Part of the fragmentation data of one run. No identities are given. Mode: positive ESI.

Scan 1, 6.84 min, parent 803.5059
| mz | relative abundance |
| :-: | :-: |
| 446.247 | 0.082 |
| 445.243 | 0.302 |
| 444.242 | 1.000 |
| 440.318 | 0.040 |
| 416.242 | 0.040 |
| 399.238 | 0.080 |
| 398.238 | 0.096 |
| 383.274 | 0.074 |
| 382.268 | 0.279 |
| 366.219 | 0.052 |

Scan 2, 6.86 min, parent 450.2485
| mz | relative abundance |
| :-: | :-: |
| 450.246 | 0.083 |
| 447.262 | 0.095 |
| 441.805 | 0.097 |
| 416.236 | 0.121 |
| 385.270 | 0.078 |
| 383.273 | 0.257 |
| 382.272 | 1.000 |
| 321.189 | 0.078 |
| 301.172 | 0.084 |
| 243.934 | 0.092 |

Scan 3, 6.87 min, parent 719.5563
| mz | relative abundance |
| :-: | :-: |
| 385.250 | 0.060 |
| 382.272 | 0.125 |
| 362.294 | 0.115 |
| 361.291 | 0.242 |
| 360.288 | 0.917 |
| 329.263 | 0.147 |
| 328.264 | 1.000 |
| 226.944 | 0.085 |
| 122.098 | 0.117 |
| 105.070 | 0.086 |

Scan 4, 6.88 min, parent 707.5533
| mz | relative abundance |
| :-: | :-: |
| 384.277 | 0.026 |
| 383.274 | 0.208 |
| 382.271 | 1.000 |
| 349.290 | 0.078 |
| 348.287 | 0.295 |

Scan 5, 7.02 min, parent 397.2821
| mz | relative abundance |
| :-: | :-: |
| 394.222 | 0.199 |
| 383.234 | 0.195 |
| 269.849 | 0.195 |
| 263.130 | 0.199 |
| 263.101 | 0.192 |
| 262.927 | 0.188 |
| 221.115 | 0.188 |
| 197.078 | 1.000 |
| 192.942 | 0.210 |
| 171.102 | 0.203 |

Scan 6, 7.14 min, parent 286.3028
| mz | relative abundance |
| :-: | :-: |
| 284.328 | 1.000 |
| 268.302 | 0.344 |
| 267.067 | 0.318 |
| 220.933 | 0.497 |
| 158.106 | 0.305 |
| 156.900 | 0.258 |
| 144.098 | 0.245 |
| 132.956 | 0.285 |
| 131.104 | 0.272 |

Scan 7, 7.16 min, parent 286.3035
| mz | relative abundance |
| :-: | :-: |
| 284.331 | 1.000 |
| 284.295 | 0.813 |
| 268.297 | 0.312 |
| 254.148 | 0.203 |
| 245.108 | 0.238 |
| 239.001 | 0.234 |
| 235.225 | 0.229 |
| 187.030 | 0.277 |
| 183.065 | 0.221 |
| 149.069 | 0.234 |

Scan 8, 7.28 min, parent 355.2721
| mz | relative abundance |
| :-: | :-: |
| 331.099 | 0.732 |
| 327.685 | 0.857 |
| 317.206 | 0.821 |
| 314.299 | 0.714 |
| 308.930 | 0.732 |
| 253.999 | 0.839 |
| 198.146 | 1.000 |
| 140.069 | 0.839 |
| 110.004 | 0.714 |
| 97.973 | 0.714 |

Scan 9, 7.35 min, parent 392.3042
| mz | relative abundance |
| :-: | :-: |
| 376.307 | 0.164 |
| 374.301 | 0.523 |
| 276.184 | 0.206 |
| 264.191 | 0.276 |
| 250.179 | 0.346 |
| 238.179 | 0.215 |
| 222.180 | 0.228 |
| 221.173 | 1.000 |
| 220.160 | 0.410 |
| 116.135 | 0.158 |

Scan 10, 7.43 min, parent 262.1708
| mz | relative abundance |
| :-: | :-: |
| 259.084 | 0.791 |
| 248.174 | 0.917 |
| 242.925 | 0.875 |
| 242.104 | 0.895 |
| 219.092 | 1.000 |
| 161.948 | 0.958 |
| 126.022 | 0.937 |
| 119.038 | 0.729 |
| 95.083 | 0.771 |

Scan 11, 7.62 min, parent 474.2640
| mz | relative abundance |
| :-: | :-: |
| 472.271 | 1.000 |
| 459.282 | 0.895 |
| 443.040 | 0.877 |
| 389.210 | 0.825 |
| 359.879 | 0.842 |
| 221.138 | 0.965 |
| 214.077 | 0.948 |
| 205.238 | 0.842 |
| 164.918 | 0.825 |
| 137.059 | 0.877 |

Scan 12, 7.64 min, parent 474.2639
| mz | relative abundance |
| :-: | :-: |
| 472.251 | 0.771 |
| 453.144 | 0.729 |
| 423.086 | 0.714 |
| 332.150 | 0.643 |
| 324.200 | 0.643 |
| 322.357 | 0.729 |
| 270.098 | 0.643 |
| 225.092 | 0.729 |
| 214.095 | 0.657 |
| 74.051 | 1.000 |

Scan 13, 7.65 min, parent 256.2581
| mz | relative abundance |
| :-: | :-: |
| 196.908 | 0.788 |
| 190.094 | 0.885 |
| 174.132 | 1.000 |
| 161.098 | 0.942 |
| 151.110 | 0.673 |
| 149.132 | 0.885 |
| 119.082 | 0.750 |
| 114.090 | 0.981 |
| 91.055 | 0.903 |

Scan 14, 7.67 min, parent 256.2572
| mz | relative abundance |
| :-: | :-: |
| 236.212 | 0.692 |
| 207.907 | 0.739 |
| 188.981 | 0.769 |
| 183.916 | 0.739 |
| 139.112 | 0.723 |
| 137.094 | 0.769 |
| 112.991 | 0.830 |
| 111.082 | 0.692 |
| 110.103 | 1.000 |
| 107.972 | 0.754 |

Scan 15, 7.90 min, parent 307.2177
| mz | relative abundance |
| :-: | :-: |
| 305.300 | 0.203 |
| 305.242 | 0.124 |
| 305.158 | 1.000 |
| 264.219 | 0.203 |
| 259.235 | 0.168 |
| 249.178 | 0.164 |
| 236.990 | 0.168 |
| 188.916 | 0.177 |
| 135.002 | 0.195 |

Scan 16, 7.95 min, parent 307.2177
| mz | relative abundance |
| :-: | :-: |
| 305.155 | 1.000 |
| 305.090 | 0.100 |
| 284.913 | 0.088 |
| 282.834 | 0.073 |
| 278.762 | 0.143 |
| 226.956 | 0.092 |
| 184.975 | 0.075 |
| 158.960 | 0.079 |
| 149.015 | 0.075 |
| 86.915 | 0.098 |

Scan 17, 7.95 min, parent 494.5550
| mz | relative abundance |
| :-: | :-: |
| 494.562 | 1.000 |
| 473.964 | 0.092 |
| 463.274 | 0.088 |
| 357.884 | 0.124 |
| 226.953 | 0.200 |
| 206.892 | 0.088 |
| 158.965 | 0.114 |
| 143.024 | 0.088 |
| 111.116 | 0.092 |
| 90.981 | 0.086 |

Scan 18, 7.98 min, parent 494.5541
| mz | relative abundance |
| :-: | :-: |
| 463.280 | 0.789 |
| 455.298 | 0.842 |
| 453.867 | 0.807 |
| 362.921 | 0.789 |
| 356.951 | 0.807 |
| 342.859 | 0.842 |
| 299.197 | 1.000 |
| 288.923 | 0.824 |
| 285.165 | 0.807 |
| 200.118 | 0.842 |

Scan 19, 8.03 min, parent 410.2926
| mz | relative abundance |
| :-: | :-: |
| 371.169 | 0.887 |
| 368.841 | 1.000 |
| 359.267 | 0.796 |
| 352.281 | 0.796 |
| 345.873 | 0.909 |

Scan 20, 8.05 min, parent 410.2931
| mz | relative abundance |
| :-: | :-: |
| 408.221 | 0.714 |
| 371.157 | 0.699 |
| 361.046 | 0.683 |
| 353.287 | 0.826 |
| 327.937 | 0.667 |
| 327.011 | 0.810 |
| 274.179 | 0.651 |
| 257.178 | 0.731 |
| 231.092 | 1.000 |
| 142.951 | 0.619 |

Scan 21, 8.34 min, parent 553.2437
| mz | relative abundance |
| :-: | :-: |
| 551.611 | 0.244 |
| 551.360 | 1.000 |
| 418.882 | 0.239 |
| 372.894 | 0.224 |
| 350.896 | 0.224 |
| 303.878 | 0.204 |
| 298.167 | 0.234 |
| 274.139 | 0.209 |
| 226.943 | 0.204 |
| 155.080 | 0.289 |

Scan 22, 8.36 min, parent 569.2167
| mz | relative abundance |
| :-: | :-: |
| 552.309 | 0.615 |
| 525.088 | 0.627 |
| 457.837 | 0.639 |
| 362.926 | 0.590 |
| 327.206 | 0.590 |
| 316.955 | 0.542 |
| 254.151 | 0.687 |
| 226.944 | 1.000 |
| 191.997 | 0.603 |
| 158.962 | 0.542 |

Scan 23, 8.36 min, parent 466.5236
| mz | relative abundance |
| :-: | :-: |
| 464.313 | 0.895 |
| 464.277 | 0.772 |
| 463.277 | 0.807 |
| 434.253 | 0.860 |
| 382.271 | 1.000 |
| 351.814 | 0.719 |
| 329.171 | 0.737 |
| 325.157 | 0.842 |
| 275.092 | 0.702 |
| 242.281 | 0.719 |

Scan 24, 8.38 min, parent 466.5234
| mz | relative abundance |
| :-: | :-: |
| 464.369 | 0.664 |
| 464.302 | 1.000 |
| 463.780 | 0.439 |
| 463.274 | 0.598 |
| 421.038 | 0.402 |
| 403.271 | 0.411 |
| 397.231 | 0.402 |
| 370.235 | 0.402 |
| 265.958 | 0.495 |
| 262.917 | 0.411 |

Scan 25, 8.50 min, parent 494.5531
| mz | relative abundance |
| :-: | :-: |
| 492.496 | 0.463 |
| 464.199 | 0.407 |
| 463.252 | 0.417 |
| 378.861 | 0.500 |
| 362.943 | 0.519 |
| 357.149 | 0.398 |
| 288.922 | 1.000 |
| 242.283 | 0.899 |
| 226.949 | 0.611 |
| 178.128 | 0.445 |

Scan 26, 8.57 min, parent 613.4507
| mz | relative abundance |
| :-: | :-: |
| 481.115 | 0.898 |
| 378.142 | 0.877 |
| 357.146 | 0.796 |
| 335.298 | 0.857 |
| 304.163 | 0.938 |
| 279.183 | 0.898 |
| 256.970 | 0.837 |
| 226.950 | 0.857 |
| 220.978 | 0.857 |
| 128.950 | 1.000 |

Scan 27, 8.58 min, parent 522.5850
| mz | relative abundance |
| :-: | :-: |
| 519.474 | 1.000 |
| 518.345 | 0.696 |
| 503.307 | 0.875 |
| 497.253 | 0.786 |
| 458.301 | 0.893 |
| 448.258 | 0.857 |
| 386.051 | 0.750 |
| 295.855 | 0.732 |
| 257.098 | 0.875 |
| 129.987 | 0.821 |

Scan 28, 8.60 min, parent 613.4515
| mz | relative abundance |
| :-: | :-: |
| 611.433 | 1.000 |
| 554.792 | 0.884 |
| 474.377 | 0.865 |
| 468.827 | 0.846 |
| 356.922 | 0.865 |
| 343.185 | 0.865 |
| 269.980 | 0.884 |
| 227.959 | 0.865 |
| 226.946 | 0.904 |
| 110.105 | 1.000 |

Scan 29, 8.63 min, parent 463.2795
| mz | relative abundance |
| :-: | :-: |
| 452.280 | 0.820 |
| 418.135 | 0.940 |
| 414.938 | 0.940 |
| 384.962 | 1.000 |
| 244.199 | 0.980 |
| 243.025 | 0.860 |
| 207.030 | 0.860 |
| 198.102 | 0.840 |
| 188.104 | 0.840 |
| 173.075 | 0.820 |

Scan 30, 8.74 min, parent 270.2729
| mz | relative abundance |
| :-: | :-: |
| 252.741 | 0.631 |
| 226.099 | 1.000 |
| 225.220 | 0.939 |
| 186.190 | 0.800 |
| 158.962 | 0.954 |
| 157.121 | 0.739 |
| 151.149 | 0.677 |
| 149.100 | 0.769 |
| 119.889 | 0.815 |
| 60.075 | 0.661 |

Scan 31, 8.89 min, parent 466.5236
| mz | relative abundance |
| :-: | :-: |
| 464.303 | 1.000 |
| 464.144 | 0.600 |
| 322.002 | 0.706 |
| 270.320 | 0.600 |
| 265.958 | 0.553 |
| 243.291 | 0.718 |
| 242.284 | 0.930 |
| 230.109 | 0.530 |
| 212.231 | 0.506 |
| 200.084 | 0.624 |

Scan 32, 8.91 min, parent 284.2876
| mz | relative abundance |
| :-: | :-: |
| 278.978 | 1.000 |
| 267.210 | 0.980 |
| 262.014 | 0.939 |
| 251.060 | 0.980 |
| 236.974 | 0.816 |
| 156.889 | 0.919 |
| 152.142 | 0.755 |
| 151.146 | 0.877 |

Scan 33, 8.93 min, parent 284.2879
| mz | relative abundance |
| :-: | :-: |
| 282.205 | 0.960 |
| 282.182 | 1.000 |
| 201.173 | 0.900 |
| 200.191 | 0.900 |
| 189.970 | 0.880 |
| 174.048 | 1.000 |
| 161.149 | 1.000 |
| 143.997 | 0.900 |
| 143.976 | 0.960 |
| 90.975 | 0.960 |

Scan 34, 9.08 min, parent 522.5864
| mz | relative abundance |
| :-: | :-: |
| 522.594 | 1.000 |
| 521.003 | 0.038 |
| 505.304 | 0.035 |
| 501.803 | 0.035 |
| 461.878 | 0.038 |
| 447.298 | 0.037 |
| 321.713 | 0.046 |
| 189.096 | 0.038 |
| 162.942 | 0.036 |
| 95.089 | 0.047 |

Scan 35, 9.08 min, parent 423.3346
| mz | relative abundance |
| :-: | :-: |
| 421.232 | 0.645 |
| 294.927 | 0.582 |
| 288.919 | 1.000 |
| 173.148 | 0.544 |

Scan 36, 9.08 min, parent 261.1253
| mz | relative abundance |
| :-: | :-: |
| 259.278 | 1.000 |
| 258.270 | 0.603 |
| 245.091 | 0.632 |
| 220.153 | 0.647 |
| 217.139 | 0.750 |
| 208.135 | 0.853 |
| 201.079 | 0.780 |
| 199.134 | 0.632 |
| 191.008 | 0.882 |
| 169.017 | 0.603 |

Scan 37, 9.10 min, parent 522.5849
| mz | relative abundance |
| :-: | :-: |
| 520.586 | 1.000 |
| 520.429 | 0.472 |
| 520.335 | 0.538 |
| 519.328 | 0.754 |
| 519.283 | 0.490 |
| 455.270 | 0.735 |
| 383.903 | 0.500 |
| 359.368 | 0.519 |
| 270.981 | 0.490 |
| 185.888 | 0.462 |

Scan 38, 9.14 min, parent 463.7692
| mz | relative abundance |
| :-: | :-: |
| 463.774 | 1.000 |
| 445.342 | 0.521 |
| 427.351 | 0.479 |
| 415.358 | 0.532 |
| 409.231 | 0.479 |
| 327.940 | 0.564 |
| 307.853 | 0.489 |
| 301.243 | 0.574 |
| 177.091 | 0.862 |
| 147.083 | 0.606 |

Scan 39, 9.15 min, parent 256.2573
| mz | relative abundance |
| :-: | :-: |
| 253.178 | 0.800 |
| 213.155 | 0.945 |
| 199.111 | 0.964 |
| 189.167 | 1.000 |
| 177.118 | 0.909 |
| 156.145 | 0.764 |
| 154.157 | 0.727 |
| 144.890 | 0.819 |
| 141.136 | 0.764 |
| 96.091 | 0.782 |

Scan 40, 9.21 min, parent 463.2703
| mz | relative abundance |
| :-: | :-: |
| 461.367 | 0.577 |
| 461.166 | 0.718 |
| 460.771 | 0.564 |
| 460.293 | 0.590 |
| 406.972 | 0.551 |
| 393.208 | 1.000 |
| 392.196 | 0.616 |
| 372.220 | 0.577 |
| 344.117 | 0.731 |
| 216.138 | 0.551 |

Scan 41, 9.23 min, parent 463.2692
| mz | relative abundance |
| :-: | :-: |
| 460.810 | 0.553 |
| 422.880 | 0.541 |
| 393.220 | 1.000 |
| 383.396 | 0.529 |
| 331.954 | 0.647 |
| 327.937 | 0.694 |
| 267.168 | 0.565 |
| 249.062 | 0.553 |
| 242.292 | 0.577 |
| 84.895 | 0.565 |

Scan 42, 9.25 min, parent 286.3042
| mz | relative abundance |
| :-: | :-: |
| 284.331 | 0.539 |
| 284.293 | 1.000 |
| 281.978 | 0.528 |
| 215.051 | 0.427 |
| 207.213 | 0.539 |
| 146.008 | 0.494 |
| 144.105 | 0.404 |
| 143.981 | 0.461 |
| 113.135 | 0.438 |
| 99.088 | 0.449 |

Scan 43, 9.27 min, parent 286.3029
| mz | relative abundance |
| :-: | :-: |
| 284.288 | 1.000 |
| 247.898 | 0.820 |
| 203.046 | 0.880 |
| 177.134 | 0.760 |
| 160.987 | 0.700 |

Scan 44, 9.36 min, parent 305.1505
| mz | relative abundance |
| :-: | :-: |
| 303.141 | 0.463 |
| 303.104 | 1.000 |
| 265.073 | 0.298 |
| 263.902 | 0.380 |
| 248.199 | 0.364 |
| 161.111 | 0.331 |
| 158.962 | 0.347 |
| 129.989 | 0.314 |
| 98.919 | 0.364 |

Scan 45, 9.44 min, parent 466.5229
| mz | relative abundance |
| :-: | :-: |
| 463.775 | 1.000 |
| 463.280 | 0.930 |
| 420.220 | 0.475 |
| 283.172 | 0.643 |
| 265.967 | 0.465 |
| 260.945 | 0.465 |
| 251.108 | 0.515 |
| 173.078 | 0.525 |
| 132.990 | 0.515 |
| 119.088 | 0.525 |

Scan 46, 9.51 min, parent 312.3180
| mz | relative abundance |
| :-: | :-: |
| 310.316 | 0.548 |
| 310.133 | 1.000 |
| 297.153 | 0.671 |
| 295.238 | 0.507 |
| 242.924 | 0.562 |
| 217.163 | 0.493 |
| 175.951 | 0.521 |
| 171.169 | 0.685 |
| 158.963 | 0.685 |
| 93.112 | 0.534 |

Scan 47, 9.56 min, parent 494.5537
| mz | relative abundance |
| :-: | :-: |
| 492.546 | 0.825 |
| 492.262 | 0.505 |
| 463.276 | 0.689 |
| 362.920 | 0.641 |
| 292.917 | 0.689 |
| 288.923 | 0.990 |
| 270.321 | 0.495 |
| 242.282 | 0.777 |
| 226.948 | 1.000 |
| 156.949 | 0.514 |

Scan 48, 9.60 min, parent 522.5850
| mz | relative abundance |
| :-: | :-: |
| 520.583 | 1.000 |
| 520.337 | 0.586 |
| 519.824 | 0.701 |
| 504.351 | 0.609 |
| 497.158 | 0.529 |
| 425.856 | 0.552 |
| 331.101 | 0.643 |
| 288.898 | 0.552 |
| 270.313 | 0.793 |
| 265.147 | 0.655 |

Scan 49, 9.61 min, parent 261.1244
| mz | relative abundance |
| :-: | :-: |
| 259.115 | 0.891 |
| 259.078 | 0.728 |
| 246.014 | 0.655 |
| 235.896 | 1.000 |
| 205.126 | 0.764 |
| 199.144 | 0.673 |
| 179.144 | 0.782 |

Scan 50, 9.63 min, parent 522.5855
| mz | relative abundance |
| :-: | :-: |
| 520.581 | 1.000 |
| 519.799 | 0.649 |
| 518.344 | 0.702 |
| 510.251 | 0.675 |
| 492.695 | 0.728 |
| 485.791 | 0.702 |
| 388.848 | 0.702 |
| 320.867 | 0.675 |
| 270.314 | 0.961 |
| 254.135 | 0.636 |

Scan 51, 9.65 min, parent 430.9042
| mz | relative abundance |
| :-: | :-: |
| 429.319 | 0.138 |
| 397.234 | 0.083 |
| 300.681 | 0.085 |
| 293.211 | 0.090 |
| 226.953 | 1.000 |
| 158.965 | 0.125 |
| 158.076 | 0.085 |
| 142.162 | 0.085 |
| 133.087 | 0.158 |
| 127.150 | 0.105 |

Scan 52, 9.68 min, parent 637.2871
| mz | relative abundance |
| :-: | :-: |
| 620.289 | 0.284 |
| 619.287 | 0.454 |
| 587.271 | 0.293 |
| 560.274 | 0.460 |
| 559.267 | 0.454 |
| 498.904 | 0.497 |
| 430.917 | 1.000 |
| 367.320 | 0.336 |
| 362.924 | 0.676 |
| 226.953 | 0.941 |

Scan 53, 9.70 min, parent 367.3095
| mz | relative abundance |
| :-: | :-: |
| 365.212 | 1.000 |
| 302.212 | 0.792 |
| 284.296 | 0.959 |
| 267.878 | 0.792 |
| 261.733 | 0.771 |
| 193.157 | 0.875 |
| 184.886 | 0.833 |

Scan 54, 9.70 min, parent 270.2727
| mz | relative abundance |
| :-: | :-: |
| 251.199 | 0.783 |
| 232.019 | 0.804 |
| 229.946 | 0.978 |
| 225.232 | 1.000 |
| 213.140 | 0.913 |

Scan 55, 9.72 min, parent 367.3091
| mz | relative abundance |
| :-: | :-: |
| 365.215 | 0.833 |
| 355.077 | 0.812 |
| 336.210 | 0.959 |
| 322.170 | 0.979 |
| 263.130 | 0.959 |
| 252.880 | 0.916 |
| 227.121 | 0.979 |
| 220.937 | 0.916 |
| 193.036 | 1.000 |
| 191.064 | 0.812 |

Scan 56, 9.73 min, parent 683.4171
| mz | relative abundance |
| :-: | :-: |
| 679.505 | 0.846 |
| 642.345 | 0.788 |
| 548.950 | 0.846 |
| 494.553 | 0.866 |
| 437.868 | 0.769 |
| 362.924 | 0.866 |
| 311.289 | 0.808 |
| 301.182 | 1.000 |
| 158.966 | 0.981 |
| 128.954 | 0.885 |

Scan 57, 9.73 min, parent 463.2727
| mz | relative abundance |
| :-: | :-: |
| 461.329 | 1.000 |
| 461.237 | 0.555 |
| 461.148 | 0.489 |
| 423.191 | 0.511 |
| 330.917 | 0.644 |
| 256.964 | 0.478 |
| 206.072 | 0.522 |
| 187.084 | 0.500 |
| 186.084 | 0.511 |
| 171.135 | 0.455 |

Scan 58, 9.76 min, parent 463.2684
| mz | relative abundance |
| :-: | :-: |
| 461.258 | 0.477 |
| 461.185 | 0.625 |
| 460.308 | 1.000 |
| 379.098 | 0.455 |
| 373.707 | 0.409 |
| 329.929 | 0.432 |
| 329.868 | 0.432 |
| 329.225 | 0.420 |
| 202.221 | 0.512 |
| 174.934 | 0.489 |

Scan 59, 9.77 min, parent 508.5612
| mz | relative abundance |
| :-: | :-: |
| 506.560 | 0.718 |
| 438.226 | 0.602 |
| 438.159 | 0.577 |
| 437.238 | 0.590 |
| 421.207 | 0.577 |
| 409.831 | 0.654 |
| 371.164 | 0.525 |
| 358.369 | 0.564 |
| 256.258 | 1.000 |
| 226.950 | 0.821 |

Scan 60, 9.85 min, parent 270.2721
| mz | relative abundance |
| :-: | :-: |
| 256.865 | 0.755 |
| 255.167 | 0.735 |
| 252.270 | 0.714 |
| 233.151 | 0.714 |
| 190.000 | 1.000 |
| 158.965 | 0.817 |
| 133.080 | 1.000 |
| 100.073 | 0.755 |
| 72.945 | 0.857 |

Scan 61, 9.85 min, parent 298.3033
| mz | relative abundance |
| :-: | :-: |
| 296.290 | 0.714 |
| 296.197 | 0.714 |
| 283.166 | 0.898 |
| 261.222 | 0.735 |
| 258.280 | 0.776 |
| 212.095 | 1.000 |
| 203.849 | 0.776 |
| 203.006 | 0.857 |
| 190.937 | 0.735 |

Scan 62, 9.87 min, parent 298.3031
| mz | relative abundance |
| :-: | :-: |
| 265.242 | 0.846 |
| 258.279 | 1.000 |
| 257.241 | 0.865 |
| 252.881 | 0.865 |
| 251.900 | 0.846 |
| 239.145 | 0.846 |
| 232.976 | 0.980 |
| 196.240 | 0.865 |
| 184.886 | 0.923 |
| 48.051 | 0.865 |

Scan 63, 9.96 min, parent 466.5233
| mz | relative abundance |
| :-: | :-: |
| 464.783 | 0.447 |
| 464.280 | 0.805 |
| 463.777 | 1.000 |
| 463.296 | 0.935 |
| 427.279 | 0.455 |
| 397.741 | 0.415 |
| 270.807 | 0.415 |
| 266.963 | 0.423 |
| 242.296 | 0.398 |
| 226.948 | 0.480 |

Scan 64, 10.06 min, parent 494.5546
| mz | relative abundance |
| :-: | :-: |
| 492.800 | 0.175 |
| 492.541 | 0.528 |
| 356.912 | 0.185 |
| 323.335 | 0.199 |
| 294.934 | 0.276 |
| 226.952 | 1.000 |
| 166.093 | 0.175 |
| 158.962 | 0.165 |
| 156.986 | 0.165 |
| 84.902 | 0.158 |

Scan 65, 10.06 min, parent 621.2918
| mz | relative abundance |
| :-: | :-: |
| 619.457 | 0.261 |
| 619.403 | 0.458 |
| 594.264 | 0.210 |
| 593.271 | 0.391 |
| 561.286 | 1.000 |
| 551.456 | 0.252 |
| 505.217 | 0.324 |
| 461.235 | 0.319 |
| 460.219 | 0.252 |
| 150.125 | 0.214 |

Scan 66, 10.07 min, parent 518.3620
| mz | relative abundance |
| :-: | :-: |
| 518.367 | 0.540 |
| 474.322 | 0.500 |
| 473.313 | 1.000 |
| 362.189 | 0.722 |
| 361.194 | 0.756 |
| 306.131 | 0.443 |
| 305.133 | 0.455 |
| 270.312 | 0.347 |
| 249.067 | 0.585 |
| 119.954 | 0.324 |

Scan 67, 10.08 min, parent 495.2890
| mz | relative abundance |
| :-: | :-: |
| 493.224 | 0.194 |
| 492.546 | 0.313 |
| 463.290 | 0.180 |
| 413.012 | 0.201 |
| 402.035 | 0.187 |
| 362.922 | 0.380 |
| 243.291 | 0.183 |
| 242.283 | 0.180 |
| 226.950 | 1.000 |
| 122.091 | 0.180 |

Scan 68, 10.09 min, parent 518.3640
| mz | relative abundance |
| :-: | :-: |
| 518.361 | 0.211 |
| 515.276 | 0.281 |
| 473.316 | 1.000 |
| 451.376 | 0.316 |
| 418.253 | 0.266 |
| 417.249 | 0.598 |
| 361.191 | 0.266 |
| 305.125 | 0.445 |
| 270.309 | 0.297 |
| 184.888 | 0.289 |

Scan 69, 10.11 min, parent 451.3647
| mz | relative abundance |
| :-: | :-: |
| 449.197 | 0.376 |
| 421.228 | 0.234 |
| 419.742 | 0.268 |
| 414.271 | 0.283 |
| 413.267 | 1.000 |
| 405.832 | 0.239 |
| 376.309 | 0.259 |
| 337.850 | 0.220 |
| 243.944 | 0.239 |
| 221.188 | 0.259 |

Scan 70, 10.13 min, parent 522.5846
| mz | relative abundance |
| :-: | :-: |
| 520.579 | 1.000 |
| 505.453 | 0.427 |
| 451.375 | 0.466 |
| 388.854 | 0.545 |
| 385.906 | 0.348 |
| 355.733 | 0.337 |
| 351.676 | 0.348 |
| 270.314 | 0.725 |
| 252.875 | 0.545 |
| 184.885 | 0.393 |

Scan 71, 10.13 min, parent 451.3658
| mz | relative abundance |
| :-: | :-: |
| 449.751 | 0.577 |
| 449.193 | 1.000 |
| 448.264 | 0.757 |
| 430.841 | 0.641 |
| 413.269 | 0.718 |
| 386.180 | 0.590 |
| 385.250 | 0.603 |
| 341.155 | 0.564 |
| 309.161 | 0.551 |
| 158.963 | 0.795 |

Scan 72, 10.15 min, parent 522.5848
| mz | relative abundance |
| :-: | :-: |
| 520.585 | 1.000 |
| 520.191 | 0.493 |
| 492.316 | 0.335 |
| 488.331 | 0.335 |
| 320.864 | 0.474 |
| 271.322 | 0.493 |
| 270.313 | 0.955 |
| 254.875 | 0.310 |
| 226.952 | 0.348 |
| 184.890 | 0.582 |

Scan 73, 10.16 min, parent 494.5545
| mz | relative abundance |
| :-: | :-: |
| 492.547 | 0.341 |
| 489.229 | 0.286 |
| 441.395 | 0.253 |
| 438.235 | 0.264 |
| 359.939 | 0.258 |
| 294.936 | 0.440 |
| 288.923 | 0.357 |
| 267.171 | 0.280 |
| 226.952 | 1.000 |
| 203.892 | 0.253 |

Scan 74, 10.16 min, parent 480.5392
| mz | relative abundance |
| :-: | :-: |
| 478.281 | 0.735 |
| 461.284 | 0.706 |
| 448.279 | 0.676 |
| 442.309 | 0.721 |
| 438.351 | 0.676 |
| 413.268 | 1.000 |
| 256.297 | 0.588 |
| 254.283 | 0.941 |
| 226.953 | 0.617 |
| 107.081 | 0.573 |

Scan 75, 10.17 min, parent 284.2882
| mz | relative abundance |
| :-: | :-: |
| 276.954 | 1.000 |
| 264.274 | 0.650 |
| 239.141 | 0.784 |
| 172.165 | 0.684 |
| 165.094 | 0.883 |

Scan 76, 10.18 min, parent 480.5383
| mz | relative abundance |
| :-: | :-: |
| 477.763 | 0.714 |
| 307.197 | 0.803 |
| 283.172 | 0.803 |
| 257.302 | 0.732 |
| 256.302 | 0.982 |
| 158.962 | 0.732 |
| 144.074 | 1.000 |
| 140.071 | 0.839 |
| 133.075 | 0.786 |
| 107.966 | 0.893 |

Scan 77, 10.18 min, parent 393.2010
| mz | relative abundance |
| :-: | :-: |
| 391.269 | 0.732 |
| 390.699 | 0.625 |
| 367.206 | 0.875 |
| 219.156 | 0.714 |
| 180.915 | 0.786 |
| 163.112 | 0.750 |
| 158.965 | 1.000 |
| 155.057 | 0.679 |
| 150.033 | 0.625 |
| 149.021 | 0.643 |

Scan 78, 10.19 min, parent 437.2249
| mz | relative abundance |
| :-: | :-: |
| 371.191 | 0.469 |
| 321.884 | 0.458 |
| 321.859 | 1.000 |
| 301.176 | 0.458 |
| 253.884 | 0.458 |
| 252.890 | 0.573 |
| 224.909 | 0.531 |
| 168.009 | 0.448 |
| 142.131 | 0.531 |
| 127.143 | 0.479 |

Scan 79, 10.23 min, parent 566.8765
| mz | relative abundance |
| :-: | :-: |
| 565.356 | 0.253 |
| 547.365 | 0.152 |
| 498.918 | 0.149 |
| 430.912 | 0.646 |
| 362.926 | 0.726 |
| 294.938 | 0.330 |
| 271.319 | 0.136 |
| 264.927 | 0.144 |
| 226.950 | 1.000 |
| 158.961 | 0.455 |

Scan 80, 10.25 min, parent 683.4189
| mz | relative abundance |
| :-: | :-: |
| 681.471 | 0.587 |
| 681.385 | 0.565 |
| 613.342 | 0.684 |
| 532.018 | 0.532 |
| 311.144 | 0.521 |
| 226.950 | 1.000 |
| 177.072 | 0.489 |
| 173.074 | 0.565 |
| 165.014 | 0.489 |
| 133.089 | 0.576 |

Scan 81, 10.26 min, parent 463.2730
| mz | relative abundance |
| :-: | :-: |
| 428.716 | 0.759 |
| 420.195 | 0.746 |
| 393.203 | 1.000 |
| 373.226 | 0.519 |
| 364.959 | 0.531 |
| 333.136 | 0.494 |
| 329.239 | 0.608 |
| 226.949 | 0.633 |
| 221.999 | 0.645 |
| 158.968 | 0.557 |

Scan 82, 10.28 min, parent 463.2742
| mz | relative abundance |
| :-: | :-: |
| 463.274 | 1.000 |
| 415.179 | 0.324 |
| 389.209 | 0.401 |
| 374.978 | 0.317 |
| 287.152 | 0.296 |
| 270.313 | 0.324 |
| 259.080 | 0.303 |
| 257.066 | 0.289 |
| 242.285 | 0.352 |
| 226.951 | 0.747 |

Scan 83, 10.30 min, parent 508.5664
| mz | relative abundance |
| :-: | :-: |
| 476.806 | 0.611 |
| 441.256 | 0.518 |
| 430.143 | 0.491 |
| 374.882 | 0.759 |
| 306.893 | 0.916 |
| 284.296 | 0.870 |
| 273.141 | 0.482 |
| 256.263 | 0.620 |
| 243.946 | 0.556 |
| 226.950 | 1.000 |

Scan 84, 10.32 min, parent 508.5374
| mz | relative abundance |
| :-: | :-: |
| 506.547 | 1.000 |
| 506.368 | 0.590 |
| 438.250 | 0.647 |
| 428.289 | 0.638 |
| 371.164 | 0.695 |
| 306.896 | 0.695 |
| 305.188 | 0.609 |
| 284.301 | 0.781 |
| 226.954 | 0.600 |
| 158.968 | 0.581 |

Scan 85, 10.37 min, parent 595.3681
| mz | relative abundance |
| :-: | :-: |
| 593.377 | 0.472 |
| 526.293 | 0.445 |
| 525.278 | 0.648 |
| 388.847 | 1.000 |
| 337.142 | 0.445 |
| 331.175 | 0.463 |
| 328.103 | 0.454 |
| 308.888 | 0.454 |
| 301.175 | 0.463 |
| 187.155 | 0.519 |

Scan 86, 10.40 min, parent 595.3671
| mz | relative abundance |
| :-: | :-: |
| 562.359 | 0.453 |
| 526.295 | 0.790 |
| 525.288 | 0.463 |
| 388.848 | 0.800 |
| 375.202 | 0.537 |
| 353.159 | 0.694 |
| 320.857 | 0.705 |
| 252.873 | 0.495 |
| 226.950 | 1.000 |
| 158.969 | 0.537 |

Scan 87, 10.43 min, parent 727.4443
| mz | relative abundance |
| :-: | :-: |
| 725.486 | 0.529 |
| 685.451 | 0.553 |
| 685.402 | 0.529 |
| 660.792 | 0.624 |
| 592.808 | 1.000 |
| 591.353 | 0.553 |
| 524.822 | 0.741 |
| 464.243 | 0.553 |
| 453.887 | 0.576 |
| 226.953 | 0.588 |

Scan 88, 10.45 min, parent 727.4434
| mz | relative abundance |
| :-: | :-: |
| 727.454 | 1.000 |
| 725.425 | 0.073 |
| 724.569 | 0.078 |
| 685.428 | 0.072 |
| 421.913 | 0.081 |
| 298.936 | 0.065 |
| 252.878 | 0.077 |
| 244.172 | 0.078 |
| 183.028 | 0.082 |
| 158.963 | 0.082 |

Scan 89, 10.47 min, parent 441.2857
| mz | relative abundance |
| :-: | :-: |
| 439.229 | 0.901 |
| 438.244 | 1.000 |
| 376.359 | 0.657 |
| 371.187 | 0.643 |
| 303.008 | 0.786 |
| 288.915 | 0.686 |
| 275.107 | 0.686 |
| 236.989 | 0.629 |
| 235.924 | 0.614 |
| 217.098 | 0.629 |

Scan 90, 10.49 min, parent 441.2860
| mz | relative abundance |
| :-: | :-: |
| 439.332 | 1.000 |
| 439.193 | 0.650 |
| 438.443 | 0.787 |
| 403.242 | 0.525 |
| 397.218 | 0.537 |
| 371.157 | 0.525 |
| 352.299 | 0.637 |
| 315.163 | 0.625 |
| 262.887 | 0.637 |
| 238.904 | 0.600 |

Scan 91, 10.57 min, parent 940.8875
| mz | relative abundance |
| :-: | :-: |
| 634.879 | 0.134 |
| 566.891 | 0.102 |
| 556.864 | 0.122 |
| 537.909 | 0.095 |
| 523.600 | 0.452 |
| 522.596 | 1.000 |
| 494.571 | 0.098 |
| 430.921 | 0.091 |
| 404.926 | 0.091 |
| 226.950 | 0.219 |

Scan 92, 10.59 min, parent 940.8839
| mz | relative abundance |
| :-: | :-: |
| 770.847 | 0.105 |
| 566.891 | 0.094 |
| 524.603 | 0.094 |
| 523.599 | 0.537 |
| 522.596 | 1.000 |
| 430.924 | 0.103 |
| 412.184 | 0.077 |
| 362.928 | 0.072 |
| 265.959 | 0.086 |
| 226.951 | 0.367 |

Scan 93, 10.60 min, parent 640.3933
| mz | relative abundance |
| :-: | :-: |
| 638.871 | 0.560 |
| 638.376 | 0.655 |
| 570.316 | 0.857 |
| 569.314 | 1.000 |
| 547.621 | 0.667 |
| 401.929 | 0.643 |
| 337.137 | 0.548 |
| 313.124 | 0.548 |
| 283.263 | 0.881 |
| 226.951 | 0.929 |

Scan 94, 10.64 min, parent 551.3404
| mz | relative abundance |
| :-: | :-: |
| 549.349 | 0.500 |
| 548.357 | 0.359 |
| 508.543 | 1.000 |
| 485.174 | 0.373 |
| 481.263 | 0.951 |
| 441.287 | 0.479 |
| 406.185 | 0.352 |
| 362.924 | 0.366 |
| 296.293 | 0.352 |
| 270.991 | 0.409 |

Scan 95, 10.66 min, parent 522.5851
| mz | relative abundance |
| :-: | :-: |
| 520.576 | 1.000 |
| 513.111 | 0.272 |
| 442.305 | 0.282 |
| 441.299 | 0.359 |
| 433.311 | 0.291 |
| 311.201 | 0.262 |
| 283.990 | 0.277 |
| 271.321 | 0.369 |
| 270.316 | 0.893 |
| 108.080 | 0.549 |

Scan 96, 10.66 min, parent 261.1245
| mz | relative abundance |
| :-: | :-: |
| 259.282 | 0.339 |
| 259.109 | 1.000 |
| 259.071 | 0.391 |
| 250.874 | 0.461 |
| 201.088 | 0.452 |
| 187.057 | 0.348 |
| 174.950 | 0.357 |
| 106.070 | 0.522 |
| 79.077 | 0.330 |
| 78.909 | 0.322 |

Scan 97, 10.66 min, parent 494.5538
| mz | relative abundance |
| :-: | :-: |
| 492.554 | 0.449 |
| 492.296 | 0.515 |
| 471.147 | 0.368 |
| 463.274 | 0.419 |
| 452.484 | 0.353 |
| 358.886 | 0.382 |
| 226.950 | 1.000 |
| 184.888 | 0.338 |
| 181.196 | 0.345 |
| 158.974 | 0.426 |

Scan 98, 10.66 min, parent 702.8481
| mz | relative abundance |
| :-: | :-: |
| 699.413 | 0.131 |
| 566.885 | 0.288 |
| 498.900 | 0.239 |
| 430.913 | 0.639 |
| 401.951 | 0.137 |
| 362.927 | 0.400 |
| 294.950 | 0.189 |
| 226.951 | 1.000 |
| 158.964 | 0.180 |
| 90.977 | 0.122 |

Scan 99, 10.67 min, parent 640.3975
| mz | relative abundance |
| :-: | :-: |
| 637.415 | 0.579 |
| 620.673 | 0.412 |
| 585.272 | 0.439 |
| 570.315 | 0.403 |
| 569.319 | 1.000 |
| 526.050 | 0.465 |
| 311.300 | 0.403 |
| 243.940 | 0.421 |
| 226.954 | 0.780 |
| 156.075 | 0.447 |

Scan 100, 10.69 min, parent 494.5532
| mz | relative abundance |
| :-: | :-: |
| 492.546 | 0.289 |
| 452.477 | 0.274 |
| 369.218 | 0.259 |
| 362.932 | 0.241 |
| 294.264 | 0.196 |
| 255.164 | 0.178 |
| 242.282 | 0.181 |
| 226.951 | 1.000 |
| 218.917 | 0.193 |
| 145.083 | 0.200 |

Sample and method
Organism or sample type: Cyanobacteria
Acquired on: maXis
Preparation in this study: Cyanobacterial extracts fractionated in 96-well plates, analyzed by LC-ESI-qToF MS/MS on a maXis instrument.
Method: LC-ESI-qToF MS/MS, maXis
Project: Cyanobacteria
